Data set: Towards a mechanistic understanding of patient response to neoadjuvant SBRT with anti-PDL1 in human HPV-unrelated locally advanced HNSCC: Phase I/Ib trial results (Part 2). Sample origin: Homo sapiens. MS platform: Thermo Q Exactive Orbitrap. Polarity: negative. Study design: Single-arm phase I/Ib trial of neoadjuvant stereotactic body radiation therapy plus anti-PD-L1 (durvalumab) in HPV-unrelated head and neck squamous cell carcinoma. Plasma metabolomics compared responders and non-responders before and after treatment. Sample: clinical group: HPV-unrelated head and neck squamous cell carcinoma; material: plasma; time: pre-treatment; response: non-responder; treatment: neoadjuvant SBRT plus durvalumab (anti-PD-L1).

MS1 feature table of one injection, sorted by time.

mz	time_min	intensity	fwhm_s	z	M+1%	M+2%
146.996	1.63	6.3e3	15	-	-	-
152.938	1.63	6.1e3	4	-	-	-
167.020	1.63	6.1e3	5	-	-	-
109.014	1.63	6.1e3	12	-	-	-
96.027	1.63	5.9e3	9	-	-	-
159.981	1.63	5.7e3	4	-	-	-
153.867	1.63	5.6e3	7	-	-	-
152.034	1.63	5.4e3	5	-	-	-
73.039	1.64	3.0e4	40	-	-	-
190.975	1.64	1.2e4	21	-	-	-
144.040	1.64	6.7e3	8	-	-	-
128.009	1.64	5.4e3	8	-	-	-
282.936	1.65	1.5e4	7	-	-	-
227.916	1.65	1.3e4	44	-	-	-
280.989	1.65	7.5e3	6	-	-	-
184.915	1.65	7.3e3	5	-	-	-
206.897	1.65	6.8e3	4	-	-	-
123.038	1.65	6.1e3	11	-	-	-
116.034	1.66	5.0e4	26	-	-	-
183.926	1.66	4.8e4	44	-	-	-
256.959	1.66	4.4e4	10	-	-	-
101.034	1.66	4.2e4	50	-	-	-
207.941	1.66	1.7e4	40	-	-	-
220.887	1.66	1.6e4	50	-	-	-
220.960	1.66	1.4e4	47	-	-	-
94.924	1.66	1.3e4	13	-	-	-
94.970	1.66	1.0e4	31	-	-	-
171.001	1.66	9.8e3	6	-	-	-
194.923	1.66	9.7e3	17	-	-	-
147.920	1.66	8.5e3	20	-	-	-
130.050	1.66	8.4e3	25	-	-	-
241.217	1.66	8.0e3	13	-	-	-
119.033	1.66	7.4e3	10	-	-	-
187.987	1.66	6.0e3	6	-	-	-
167.045	1.66	5.6e3	2	-	-	-
66.016	1.66	5.6e3	7	-	-	-
236.971	1.66	5.4e3	7	-	-	-
325.818	1.66	5.3e3	11	-	-	-
129.974	1.66	5.3e3	3	-	-	-
74.023	1.67	1.6e5	43	-	-	-
125.034	1.67	8.4e4	46	-	-	-
108.019	1.67	7.7e4	55	-	-	-
111.019	1.67	7.7e4	53	-	-	-
102.955	1.67	7.2e4	10	-	-	-
114.018	1.67	6.1e4	53	-	-	-
102.018	1.67	4.6e4	43	-	-	-
76.986	1.67	4.6e4	34	-	-	-
90.018	1.67	3.7e4	37	-	-	-
129.029	1.67	3.4e4	48	-	-	-
152.977	1.67	2.8e4	8	-	-	-
190.928	1.67	2.8e4	41	-	-	-
128.958	1.67	2.3e4	7	-	-	-
218.982	1.67	2.2e4	16	-	-	-
157.011	1.67	1.5e4	8	-	-	-
196.910	1.67	1.3e4	22	-	-	-
227.201	1.67	1.1e4	27	-	-	-
129.018	1.67	1.0e4	4	-	-	-
131.045	1.67	1.0e4	27	-	-	-
168.040	1.67	9.5e3	49	-	-	-
248.960	1.67	8.3e3	6	-	-	-
208.939	1.67	7.5e3	20	-	-	-
149.060	1.67	7.3e3	18	-	-	-
153.066	1.67	7.0e3	3	-	-	-
116.971	1.67	6.9e3	4	-	-	-
118.013	1.67	6.6e3	23	-	-	-
119.946	1.67	6.5e3	7	-	-	-
159.040	1.67	6.3e3	5	-	-	-
173.117	1.67	6.0e3	5	-	-	-
173.056	1.67	6.0e3	4	-	-	-
113.988	1.67	2.8e4	10	-	-	-
90.932	1.67	2.5e4	24	-	-	-
104.952	1.67	2.4e4	8	-	-	-
180.972	1.67	1.7e4	7	-	-	-
105.018	1.67	1.4e4	22	-	-	-
84.021	1.67	1.3e4	22	-	-	-
130.965	1.67	1.1e4	39	-	-	-
115.989	1.67	9.6e3	39	-	-	-
154.897	1.67	7.9e3	29	-	-	-
87.027	1.67	7.5e3	18	-	-	-
202.949	1.67	6.6e3	3	-	-	-
105.959	1.67	6.1e3	3	-	-	-
92.926	1.68	1.5e4	9	-	-	-
106.013	1.68	8.0e3	34	-	-	-
128.003	1.68	6.2e3	6	-	-	-
83.031	1.69	1.0e4	17	-	-	-
235.973	1.70	1.3e4	50	-	-	-
176.951	1.70	1.1e4	14	-	-	-
164.926	1.71	1.4e5	18	-	-	-
242.943	1.71	1.0e5	8	-	-	-
166.923	1.71	4.6e4	24	-	-	-
149.936	1.71	4.4e4	24	-	-	-
304.914	1.71	4.1e4	10	-	-	-
176.959	1.71	2.4e4	17	-	-	-
163.951	1.71	2.3e4	41	-	-	-
318.929	1.71	2.3e4	23	-	-	-
310.931	1.71	1.7e4	7	-	-	-
246.886	1.71	1.6e4	22	-	-	-
126.018	1.71	1.6e4	19	-	-	-
204.966	1.71	1.5e4	17	-	-	-
91.930	1.71	1.5e4	39	-	-	-
221.957	1.71	1.4e4	49	-	-	-
191.945	1.71	1.2e4	8	-	-	-
232.914	1.71	1.2e4	7	-	-	-
135.944	1.71	1.1e4	4	-	-	-
324.946	1.71	9.7e3	6	-	-	-
142.995	1.71	9.2e3	11	-	-	-
171.019	1.71	8.7e3	38	-	-	-
216.966	1.71	7.6e3	4	-	-	-
161.947	1.71	7.2e3	22	-	-	-
213.185	1.71	6.8e3	13	-	-	-
264.836	1.71	6.2e3	20	-	-	-
440.860	1.71	3.9e4	3	-	-	-
568.773	1.71	3.9e4	3	-	-	-
146.922	1.71	2.4e4	40	-	-	-
126.030	1.71	2.4e4	48	-	-	-
128.045	1.71	1.1e4	41	-	-	-
151.061	1.71	9.1e3	38	-	-	-
182.056	1.71	8.6e3	43	-	-	-
115.919	1.72	1.1e5	41	-	-	-
140.045	1.72	5.5e4	45	-	-	-
134.046	1.72	1.9e4	1	-	-	-
194.045	1.73	1.9e5	2	-	-	-
284.063	1.73	1.7e5	1	-	-	-
263.104	1.73	1.4e5	2	-	-	-
107.024	1.73	1.1e5	50	-	-	-
131.070	1.73	6.3e4	2	-	-	-
98.034	1.73	5.5e4	16	-	-	-
79.029	1.73	2.3e4	52	-	-	-
141.054	1.73	1.9e4	3	-	-	-
129.054	1.73	2.2e5	4	-	-	-
204.066	1.73	2.1e5	1	-	-	-
174.055	1.73	2.0e5	1	-	-	-
243.123	1.73	2.0e5	2	-	-	-
202.050	1.73	1.8e5	1	-	-	-
95.024	1.73	1.7e5	46	-	-	-
69.008	1.73	1.6e5	58	-	-	-
110.035	1.73	1.6e5	17	-	-	-
253.107	1.73	1.6e5	1	-	-	-
136.050	1.73	1.6e5	21	-	-	-
123.055	1.73	1.5e5	6	-	-	-
245.103	1.73	1.5e5	1	-	-	-
189.112	1.73	1.5e5	2	-	-	-
122.035	1.73	1.5e5	21	-	-	-
145.086	1.73	1.5e5	2	-	-	-
145.050	1.73	1.5e5	1	-	-	-
225.113	1.73	1.5e5	2	-	-	-
200.128	1.73	1.4e5	1	-	-	-
207.065	1.73	1.4e5	2	-	-	-
160.934	1.73	1.4e5	1	-	-	-
65.013	1.73	1.4e5	48	-	-	-
275.150	1.73	1.4e5	1	-	-	-
148.050	1.73	1.3e5	4	-	-	-
136.890	1.73	1.3e5	1	-	-	-
130.065	1.73	1.2e5	3	-	-	-
223.097	1.73	1.2e5	2	-	-	-
232.059	1.73	1.1e5	1	-	-	-
283.055	1.73	1.1e5	1	-	-	-
185.081	1.73	1.1e5	3	-	-	-
116.049	1.73	1.1e5	1	-	-	-
285.134	1.73	1.0e5	2	-	-	-
72.008	1.73	1.0e5	23	-	-	-
258.171	1.73	9.9e4	2	-	-	-
245.139	1.73	9.6e4	1	-	-	-
251.128	1.73	9.4e4	1	-	-	-
247.118	1.73	9.2e4	1	-	-	-
142.065	1.73	9.0e4	1	-	-	-
197.081	1.73	8.3e4	2	-	-	-
275.114	1.73	8.2e4	1	-	-	-
128.034	1.73	7.9e4	15	-	-	-
114.933	1.73	7.9e4	6	-	-	-
345.155	1.73	7.4e4	1	-	-	-
259.119	1.73	7.0e4	2	-	-	-
100.003	1.73	6.8e4	46	-	-	-
241.107	1.73	6.4e4	3	-	-	-
297.134	1.73	6.2e4	2	-	-	-
269.139	1.73	6.0e4	3	-	-	-
273.134	1.73	5.9e4	2	-	-	-
193.910	1.73	5.8e4	51	-	-	-
100.039	1.73	5.6e4	22	-	-	-
91.002	1.73	5.5e4	2	-	-	-
139.050	1.73	5.4e4	5	-	-	-
227.092	1.73	5.2e4	3	-	-	-
237.113	1.73	5.1e4	2	-	-	-
71.012	1.73	4.7e4	23	-	-	-
164.045	1.73	4.5e4	6	-	-	-
112.039	1.73	4.4e4	6	-	-	-
65.997	1.73	4.3e4	55	-	-	-
94.028	1.73	4.2e4	4	-	-	-
113.023	1.73	4.2e4	6	-	-	-
104.024	1.73	4.1e4	7	-	-	-
152.045	1.73	4.1e4	48	-	-	-
113.059	1.73	3.8e4	3	-	-	-
144.044	1.73	3.7e4	3	-	-	-
201.077	1.73	3.7e4	3	-	-	-
199.170	1.73	3.2e4	3	-	-	-
295.118	1.73	3.2e4	2	-	-	-
139.075	1.73	3.0e4	3	-	-	-
99.044	1.73	2.6e4	4	-	-	-
183.065	1.73	2.5e4	2	-	-	-
166.061	1.73	2.5e4	12	-	-	-
167.070	1.73	2.3e4	2	-	-	-
143.070	1.74	2.1e5	2	-	-	-
303.145	1.74	2.1e5	1	-	-	-
229.035	1.74	1.8e5	1	-	-	-
539.249	1.74	1.7e5	1	-	-	-
311.666	1.74	1.6e5	1	2	28	-
199.097	1.74	1.5e5	2	-	-	-
361.223	1.74	1.4e5	2	-	-	-
245.067	1.74	1.4e5	1	-	-	-
211.097	1.74	1.3e5	1	-	-	-
313.127	1.74	1.3e5	1	-	-	-
227.129	1.74	1.2e5	2	-	-	-
153.091	1.74	1.1e5	2	-	-	-
225.076	1.74	1.1e5	2	-	-	-
275.131	1.74	1.1e5	2	-	-	-
209.081	1.74	1.0e5	2	-	-	-
397.150	1.74	9.0e4	1	-	-	-
287.150	1.74	8.5e4	3	-	-	-
315.085	1.74	7.8e4	4	-	-	-
151.039	1.74	7.0e4	2	-	-	-
389.181	1.74	6.6e4	1	-	-	-
367.098	1.74	6.0e4	4	-	-	-
317.160	1.74	5.9e4	2	-	-	-
239.092	1.74	5.5e4	2	-	-	-
162.066	1.74	5.4e4	6	-	-	-
283.119	1.74	5.2e4	2	-	-	-
81.031	1.74	5.0e4	1	-	-	-
181.086	1.74	4.9e4	2	-	-	-
181.050	1.74	3.7e4	1	-	-	-
329.160	1.74	3.4e4	2	-	-	-
301.129	1.74	3.4e4	2	-	-	-
123.019	1.74	3.2e4	50	-	-	-
301.166	1.74	3.1e4	2	-	-	-
125.096	1.74	3.1e4	2	-	-	-
160.938	1.74	3.1e4	19	-	-	-
146.035	1.74	3.0e4	2	-	-	-
192.964	1.74	3.0e4	14	-	-	-
193.050	1.74	2.7e4	2	-	-	-
155.045	1.74	2.4e4	50	-	-	-
97.028	1.74	2.1e4	2	-	-	-
415.124	1.75	1.4e5	2	-	-	-
155.070	1.75	1.3e5	2	-	-	-
147.044	1.75	9.0e4	2	-	-	-
386.172	1.75	5.3e4	1	-	-	-
126.055	1.75	2.1e4	3	-	-	-
279.614	1.75	2.1e5	1	-	-	-
79.955	1.75	1.8e5	2	-	-	-
214.144	1.75	1.7e5	1	-	-	-
481.244	1.75	1.2e5	1	-	-	-
283.028	1.75	9.7e4	2	-	-	-
431.228	1.75	9.4e4	1	-	-	-
195.066	1.75	8.4e4	4	-	-	-
288.620	1.75	8.0e4	1	-	-	-
213.086	1.75	7.7e4	3	-	-	-
151.050	1.75	6.6e4	3	-	-	-
71.012	1.75	5.6e4	2	-	-	-
237.076	1.75	3.7e4	2	-	-	-
99.007	1.75	3.2e4	5	-	-	-
92.973	1.75	3.1e4	10	-	-	-
198.077	1.75	2.7e4	2	-	-	-
141.066	1.75	2.4e4	2	-	-	-
142.040	1.75	2.1e4	3	-	-	-
569.885	1.76	1.5e5	1	-	-	-
226.017	1.76	1.1e5	1	-	-	-
415.197	1.76	7.5e4	1	-	-	-
168.102	1.76	6.2e4	1	-	-	-
273.007	1.76	6.1e4	1	-	-	-
149.046	1.76	3.9e4	3	-	-	-
146.071	1.76	3.5e4	3	-	-	-
123.044	1.76	3.5e4	1	-	-	-
155.107	1.76	3.4e4	4	-	-	-
343.995	1.76	3.4e4	35	-	-	-
193.926	1.76	3.4e4	28	-	-	-
270.812	1.76	2.3e4	55	-	-	-
512.269	1.76	1.7e5	1	-	-	-
199.006	1.76	1.6e5	1	-	-	-
192.082	1.76	1.5e5	2	-	-	-
229.018	1.76	1.4e5	2	-	-	-
107.043	1.76	1.4e5	3	-	-	-
143.107	1.76	1.2e5	7	-	-	-
82.040	1.76	1.1e5	11	-	-	-
331.176	1.76	9.6e4	2	-	-	-
337.142	1.76	9.6e4	2	-	-	-
387.184	1.76	8.5e4	1	-	-	-
941.037	1.76	8.5e4	1	-	-	-
105.044	1.76	8.2e4	4	-	-	-
271.155	1.76	7.8e4	3	-	-	-
148.039	1.76	7.3e4	1	-	-	-
138.066	1.76	7.2e4	4	-	-	-
118.965	1.76	3.4e4	4	-	-	-
81.044	1.76	3.2e4	3	-	-	-
160.050	1.76	2.7e4	4	-	-	-
108.055	1.76	2.5e4	3	-	-	-
102.018	1.76	2.0e4	4	-	-	-
157.122	1.77	1.9e5	13	-	-	-
242.996	1.77	1.6e5	2	-	-	-
178.948	1.77	4.7e4	4	-	-	-
122.023	1.77	4.4e4	4	-	-	-
155.001	1.77	2.7e4	4	-	-	-
101.059	1.77	1.8e5	4	-	-	-
223.007	1.77	1.3e5	2	-	-	-
511.291	1.77	1.1e5	1	-	-	-
325.166	1.77	7.9e4	2	-	-	-
160.953	1.77	5.2e4	6	-	-	-
241.057	1.77	4.8e4	2	-	-	-
192.926	1.77	2.7e4	5	-	-	-
110.043	1.77	2.4e4	4	-	-	-
315.076	1.78	1.3e5	2	-	-	-
537.178	1.78	1.1e5	2	-	-	-
561.222	1.78	5.6e4	2	-	-	-
501.211	1.78	5.5e4	1	-	-	-
627.374	1.78	4.6e4	1	-	-	-
754.487	1.78	3.8e4	2	-	-	-
145.050	1.78	2.2e5	3	-	-	-
275.131	1.78	1.8e5	2	-	-	-
291.080	1.78	1.5e5	2	-	-	-
213.022	1.78	1.5e5	1	-	-	-
549.186	1.78	1.4e5	2	-	-	-
179.070	1.78	1.4e5	2	-	-	-
231.415	1.78	1.4e5	2	-	-	-
363.943	1.78	1.3e5	2	-	-	-
211.024	1.78	1.3e5	1	-	-	-
183.102	1.78	1.2e5	5	-	-	-
160.934	1.78	1.2e5	2	-	-	-
464.301	1.78	1.2e5	1	-	-	-
300.098	1.78	1.1e5	1	-	-	-
313.127	1.78	1.1e5	2	-	-	-
207.066	1.78	1.1e5	2	-	-	-
351.052	1.78	1.1e5	2	-	-	-
277.129	1.78	1.0e5	2	-	-	-
172.105	1.78	9.9e4	3	-	-	-
345.104	1.78	9.8e4	2	-	-	-
316.101	1.78	9.8e4	2	-	-	-
363.061	1.78	9.3e4	3	-	-	-
71.047	1.78	9.2e4	1	-	-	-
334.047	1.78	9.1e4	2	-	-	-
73.028	1.78	8.8e4	4	-	-	-
417.213	1.78	8.2e4	2	-	-	-
321.147	1.78	8.0e4	1	-	-	-
301.041	1.78	7.4e4	3	-	-	-
389.113	1.78	7.2e4	2	-	-	-
196.842	1.78	7.1e4	2	-	-	-
276.053	1.78	6.5e4	2	-	-	-
371.042	1.78	5.9e4	2	-	-	-
353.032	1.78	5.0e4	3	-	-	-
201.025	1.78	5.0e4	3	-	-	-
567.317	1.78	4.9e4	3	-	-	-
349.202	1.78	4.8e4	1	-	-	-
409.190	1.78	4.2e4	1	-	-	-
139.075	1.78	4.1e4	2	-	-	-
469.228	1.78	3.9e4	2	-	-	-
411.186	1.78	3.6e4	2	-	-	-
177.967	1.78	3.2e4	4	-	-	-
151.075	1.78	2.7e4	2	-	-	-
80.915	1.78	2.7e4	1	-	-	-
201.112	1.79	2.1e5	2	-	-	-
240.081	1.79	1.9e5	6	-	-	-
172.993	1.79	1.3e5	5	-	-	-
259.028	1.79	9.6e4	2	-	-	-
141.091	1.79	7.6e4	3	-	-	-
237.077	1.79	6.8e4	2	-	-	-
429.069	1.79	6.7e4	3	-	-	-
118.925	1.79	5.3e4	12	-	-	-
99.924	1.79	4.5e4	6	-	-	-
377.021	1.79	4.3e4	4	-	-	-
225.113	1.79	3.5e4	3	-	-	-
159.938	1.79	2.8e4	5	-	-	-
180.102	1.80	1.7e5	1	-	-	-
147.044	1.80	1.1e5	1	-	-	-
318.929	1.80	3.0e4	3	-	-	-
190.928	1.80	2.5e4	2	-	-	-
164.926	1.80	1.3e5	3	-	-	-
144.922	1.80	1.2e5	4	-	-	-
223.098	1.80	4.0e4	3	-	-	-
256.959	1.80	2.6e4	2	-	-	-
221.066	1.81	1.6e5	6	-	-	-
505.208	1.81	6.7e4	1	-	-	-
189.974	1.81	4.2e4	2	-	-	-
307.052	1.81	4.2e4	3	-	-	-
209.085	1.81	3.6e4	2	-	-	-
339.002	1.81	3.3e4	4	-	-	-
268.983	1.81	3.3e4	1	-	-	-
255.088	1.81	3.0e4	3	-	-	-
302.073	1.81	2.7e4	5	-	-	-
315.144	1.81	2.6e4	2	-	-	-
146.922	1.81	2.5e4	3	-	-	-
357.977	1.81	2.3e4	3	-	-	-
287.150	1.81	2.1e4	2	-	-	-
261.025	1.81	2.1e4	5	-	-	-
154.061	1.81	2.0e4	5	-	-	-
218.982	1.81	1.9e4	2	-	-	-
136.039	1.81	1.8e4	2	-	-	-
113.988	1.81	1.5e4	4	-	-	-
443.123	1.81	1.4e5	2	1	20	-
343.140	1.81	9.4e4	2	-	-	-
371.190	1.81	8.4e4	3	-	-	-
498.289	1.81	8.4e4	2	-	-	-
185.081	1.81	7.7e4	2	-	-	-
297.134	1.81	7.4e4	2	-	-	-
399.919	1.81	6.5e4	3	-	-	-
